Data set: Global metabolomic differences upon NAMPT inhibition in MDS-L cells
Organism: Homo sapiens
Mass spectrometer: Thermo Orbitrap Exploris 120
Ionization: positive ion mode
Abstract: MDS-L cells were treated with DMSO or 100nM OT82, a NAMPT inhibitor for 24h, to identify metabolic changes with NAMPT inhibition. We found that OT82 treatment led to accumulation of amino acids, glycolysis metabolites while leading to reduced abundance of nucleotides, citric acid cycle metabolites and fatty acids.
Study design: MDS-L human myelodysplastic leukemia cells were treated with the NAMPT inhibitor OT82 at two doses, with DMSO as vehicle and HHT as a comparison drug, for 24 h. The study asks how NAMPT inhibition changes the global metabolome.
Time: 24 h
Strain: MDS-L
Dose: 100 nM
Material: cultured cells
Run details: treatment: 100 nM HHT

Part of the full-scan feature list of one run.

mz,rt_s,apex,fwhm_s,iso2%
173.080,94,2.7e4,5,-
163.060,94,4.3e4,51,-
103.039,94,1.5e5,52,-
181.996,95,3.2e4,9,-
292.376,95,2.1e5,20,-
266.884,95,1.6e5,8,-
259.402,95,7.9e4,4,-
101.012,95,7.1e4,5,-
246.370,95,4.4e4,1,-
265.886,95,4.1e4,11,-
128.971,95,3.7e4,27,-
116.524,95,2.7e4,5,-
217.003,95,7.3e4,34,-
146.053,95,5.4e4,54,-
183.988,95,3.8e4,1,-
146.081,96,4.3e4,59,-
178.086,96,4.0e4,61,-
100.033,96,2.7e4,13,-
99.056,96,2.7e4,25,-
200.991,96,3.1e4,9,-
249.970,97,3.0e4,12,-
140.068,97,3.2e4,7,-
369.352,98,4.3e4,59,-
170.488,98,2.7e4,12,-
83.039,98,3.8e4,2,-
112.520,98,7.6e4,7,-
146.981,98,3.6e4,6,-
112.528,99,4.4e5,3,-
99.013,99,4.2e5,2,-
68.993,99,3.5e5,2,-
110.522,99,3.4e5,1,-
100.014,99,2.8e5,4,-
89.008,99,2.7e5,4,-
186.981,99,2.5e5,4,-
174.953,99,2.3e5,3,-
101.509,99,2.2e5,7,-
109.023,99,2.2e5,2,-
193.930,99,2.1e5,3,-
131.930,99,1.8e5,2,-
105.520,99,1.8e5,2,-
111.969,99,1.8e5,3,-
90.007,99,1.6e5,1,-
180.990,99,1.5e5,2,-
126.972,99,1.5e5,3,-
149.940,99,1.4e5,2,-
234.957,99,1.3e5,3,-
221.941,99,1.1e5,3,-
113.528,99,1.1e5,16,-
107.020,99,1.1e5,3,-
185.965,99,1.1e5,4,-
273.891,99,1.1e5,4,-
144.938,99,1.0e5,2,-
140.996,99,1.0e5,5,-
330.163,99,9.0e4,66,-
287.889,99,8.9e4,1,-
181.988,99,8.3e4,4,-
294.863,99,8.3e4,3,-
133.975,99,8.0e4,5,-
200.000,99,7.7e4,2,-
119.029,99,7.5e4,1,-
270.887,99,6.9e4,3,-
282.910,99,6.3e4,3,-
241.884,99,6.2e4,2,-
114.526,99,6.2e4,4,-
481.817,99,6.1e4,4,-
172.006,99,6.1e4,2,-
110.519,99,5.9e4,3,-
114.964,99,5.7e4,3,-
125.964,99,5.6e4,4,-
117.935,99,5.6e4,26,-
154.475,99,5.4e4,2,-
152.995,99,4.9e4,3,-
133.927,99,4.6e4,2,-
158.972,99,4.5e4,3,-
151.937,99,4.4e4,2,-
188.000,99,4.4e4,2,-
105.016,99,4.2e4,4,-
280.900,99,4.2e4,4,-
79.997,99,4.2e4,2,-
91.009,99,4.1e4,5,-
142.991,99,4.0e4,5,-
208.954,99,3.7e4,2,-
87.506,99,3.3e4,2,-
294.884,99,3.3e4,4,-
272.894,99,3.3e4,2,-
92.504,99,3.2e4,4,-
180.065,99,2.7e4,6,-
200.972,99,3.7e5,34,-
223.988,99,3.5e5,52,-
139.963,99,1.7e5,2,-
161.970,99,1.3e5,4,-
211.941,99,1.3e5,2,-
276.897,99,1.2e5,3,-
304.892,99,1.1e5,3,-
231.970,99,1.0e5,1,-
317.900,99,1.0e5,4,-
213.960,99,1.0e5,2,-
110.521,99,9.9e4,4,-
144.982,99,9.6e4,3,-
167.999,99,9.1e4,4,-
299.889,99,8.1e4,3,-
238.431,99,8.0e4,4,-
88.004,99,7.0e4,23,-
78.999,99,6.9e4,11,-
157.974,99,6.4e4,2,-
259.894,99,6.0e4,3,-
107.518,99,5.9e4,3,-
244.957,99,5.8e4,2,-
163.965,99,5.6e4,3,-
145.954,99,5.2e4,3,-
86.506,99,5.2e4,2,-
142.959,99,5.0e4,3,-
86.006,99,5.0e4,2,-
100.040,99,4.9e4,60,-
155.975,99,4.8e4,3,-
345.895,99,4.7e4,3,-
271.894,99,4.4e4,1,-
117.530,99,4.4e4,2,-
177.477,99,4.4e4,4,-
215.957,99,3.9e4,1,-
153.959,99,3.7e4,4,-
129.066,99,3.6e4,5,-
161.096,99,3.1e4,31,-
457.817,99,3.1e4,5,-
483.796,99,3.1e4,3,-
289.905,99,2.7e4,4,-
190.993,99,2.7e4,31,-
119.528,99,1.5e5,20,-
124.039,99,1.2e5,60,-
101.012,99,9.7e4,4,-
109.515,99,9.0e4,5,-
140.962,99,8.6e4,3,-
112.967,99,7.7e4,4,-
183.986,99,6.0e4,3,-
483.817,99,5.8e4,4,-
102.509,99,5.4e4,5,-
129.979,99,4.4e4,3,-
224.988,99,3.9e4,35,-
246.954,99,3.8e4,2,-
285.400,99,3.5e4,4,-
116.524,99,3.4e4,5,-
126.987,99,3.3e4,3,-
146.935,99,3.3e4,2,-
241.949,99,3.0e4,3,-
480.833,99,2.7e4,15,-
195.993,99,1.2e5,49,-
129.055,99,6.1e4,12,-
69.070,99,6.0e4,13,-
133.050,99,4.3e4,30,-
201.973,100,4.2e4,27,-
128.042,100,4.2e4,30,-
82.022,100,4.1e4,7,-
128.904,100,1.2e5,56,-
188.979,100,3.6e4,7,-
111.530,100,3.2e4,2,-
77.500,100,3.1e4,6,-
179.064,100,2.9e4,1,-
112.518,100,4.0e4,12,-
89.002,100,3.0e4,4,-
112.976,100,3.0e4,15,-
146.982,100,2.8e4,5,-
275.889,101,2.7e5,9,-
159.962,101,1.2e5,32,-
163.940,101,6.3e4,25,-
135.945,101,4.8e4,8,-
169.977,101,4.0e4,9,-
189.959,101,3.8e4,39,-
142.967,101,3.8e4,3,-
181.951,101,3.4e4,5,-
203.972,101,3.3e4,13,-
145.929,101,3.2e4,31,-
155.003,101,2.8e4,13,-
114.972,101,4.7e5,31,-
156.966,101,3.5e5,32,-
204.967,101,2.5e5,9,-
236.939,101,2.3e5,32,-
184.961,101,1.3e5,10,-
254.949,101,1.1e5,31,-
128.951,101,8.0e4,10,-
174.977,101,7.9e4,16,-
96.961,101,7.6e4,31,-
291.378,101,6.3e4,4,-
301.888,101,6.1e4,5,-
187.957,101,5.1e4,5,-
293.855,101,5.1e4,12,-
150.458,101,4.5e4,2,-
570.713,101,3.8e4,8,-
258.887,101,3.3e4,8,-
264.381,101,3.0e4,3,-
331.916,101,2.9e4,39,-
126.055,101,1.4e5,66,-
129.055,101,6.5e4,6,-
170.096,101,1.8e5,67,-
120.027,101,2.9e4,6,-
194.118,102,4.1e5,2,-
112.039,102,3.1e4,52,-
210.112,102,4.8e4,4,-
114.027,102,3.0e4,18,-
140.071,103,2.7e4,4,-
220.118,103,4.6e5,2,-
